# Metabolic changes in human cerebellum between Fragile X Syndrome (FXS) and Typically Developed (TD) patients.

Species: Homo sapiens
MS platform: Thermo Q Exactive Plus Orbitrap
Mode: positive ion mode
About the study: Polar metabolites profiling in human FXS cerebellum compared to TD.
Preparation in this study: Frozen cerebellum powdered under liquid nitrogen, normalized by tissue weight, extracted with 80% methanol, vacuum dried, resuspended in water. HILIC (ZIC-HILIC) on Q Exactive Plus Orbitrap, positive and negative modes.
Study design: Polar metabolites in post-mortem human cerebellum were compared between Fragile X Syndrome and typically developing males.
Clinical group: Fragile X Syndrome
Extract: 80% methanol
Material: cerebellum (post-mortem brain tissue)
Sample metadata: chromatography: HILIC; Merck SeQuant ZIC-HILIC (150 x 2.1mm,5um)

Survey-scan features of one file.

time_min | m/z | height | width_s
9.38 | 308.007 | 2.1e4 | 9
9.40 | 248.931 | 4.8e4 | 37
9.40 | 154.923 | 3.8e4 | 35
9.40 | 120.102 | 2.4e4 | 29
9.40 | 258.109 | 2.3e4 | 12
9.40 | 83.050 | 2.3e4 | 7
9.40 | 168.123 | 1.9e4 | 21
9.43 | 337.977 | 3.1e4 | 7
9.43 | 709.490 | 3.1e4 | 50
9.43 | 309.041 | 3.1e4 | 38
9.43 | 78.956 | 2.5e4 | 47
9.43 | 285.181 | 2.3e4 | 45
9.43 | 663.453 | 1.9e4 | 7
9.45 | 263.013 | 5.0e4 | 12
9.45 | 277.139 | 3.6e4 | 10
9.45 | 166.065 | 2.6e4 | 48
9.45 | 195.138 | 1.8e4 | 18
9.48 | 262.151 | 1.9e5 | 10
9.48 | 231.098 | 8.3e4 | 15
9.48 | 191.066 | 4.0e4 | 16
9.48 | 187.071 | 3.4e4 | 13
9.48 | 248.124 | 3.4e4 | 9
9.48 | 296.951 | 2.9e4 | 13
9.48 | 244.191 | 2.6e4 | 47
9.48 | 140.996 | 2.3e4 | 10
9.48 | 238.936 | 2.2e4 | 28
9.48 | 143.040 | 1.9e4 | 18
9.50 | 235.092 | 7.0e4 | 19
9.50 | 262.950 | 3.6e4 | 10
9.50 | 265.104 | 3.2e4 | 50
9.50 | 360.947 | 3.1e4 | 9
9.50 | 270.148 | 2.5e4 | 42
9.50 | 87.056 | 2.2e4 | 23
9.50 | 288.013 | 1.8e4 | 12
9.50 | 165.102 | 1.7e4 | 12
9.53 | 185.990 | 1.8e5 | 16
9.53 | 283.045 | 1.3e5 | 10
9.53 | 238.972 | 1.3e5 | 15
9.53 | 260.954 | 9.9e4 | 13
9.53 | 275.171 | 7.7e4 | 10
